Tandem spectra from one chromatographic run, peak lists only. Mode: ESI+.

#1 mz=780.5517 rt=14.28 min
strong (>30%): 86.097 146.982 780.551 67.055 81.071 57.071
medium (5-30%): 95.086 184.074 71.074 55.055 71.086 69.071 83.086 56.050 79.055 109.102 85.102 125.000 60.082 93.070
weak (<5%): 575.504 123.117

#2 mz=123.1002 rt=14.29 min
strong (>30%): 123.100
weak (<5%): 83.061 82.066 98.873

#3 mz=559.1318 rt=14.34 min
strong (>30%): 559.132
weak (<5%): 144.102 553.699 427.308 252.107 55.055

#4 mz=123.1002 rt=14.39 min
strong (>30%): 123.100
weak (<5%): 83.061 82.053 69.063 80.058 82.066

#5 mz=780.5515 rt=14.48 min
strong (>30%): 146.982 86.097 780.550 67.055 81.071 57.071
medium (5-30%): 95.086 71.074 71.086 55.055 69.071 109.102 85.102 56.050 79.055 184.074 83.086 123.117 104.108 575.500
weak (<5%): 93.071 764.651

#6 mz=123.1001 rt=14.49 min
strong (>30%): 123.100
weak (<5%): 83.061 81.071 80.058 82.053 80.042

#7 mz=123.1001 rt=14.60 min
strong (>30%): 123.100
weak (<5%): 83.061 82.053 79.055 82.074

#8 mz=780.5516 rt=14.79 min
strong (>30%): 86.097 146.982 780.550 67.055 81.071 57.071 184.074
medium (5-30%): 71.074 95.086 71.086 55.055 69.071 83.086 125.000 109.102 56.050 60.082 79.055 97.102 85.102 93.070 575.504

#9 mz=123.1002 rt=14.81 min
strong (>30%): 123.100
weak (<5%): 83.061 82.053

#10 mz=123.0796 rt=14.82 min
strong (>30%): 83.061 82.053 80.058 82.074

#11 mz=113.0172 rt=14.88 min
strong (>30%): 83.061
medium (5-30%): 54.035 58.066
weak (<5%): 96.045

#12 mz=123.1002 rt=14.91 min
strong (>30%): 123.100
medium (5-30%): 82.053
weak (<5%): 83.061 108.077 80.058

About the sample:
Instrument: Q Exactive
Study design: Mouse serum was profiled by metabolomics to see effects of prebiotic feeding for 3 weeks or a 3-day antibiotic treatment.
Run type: pooled QC
Dataset: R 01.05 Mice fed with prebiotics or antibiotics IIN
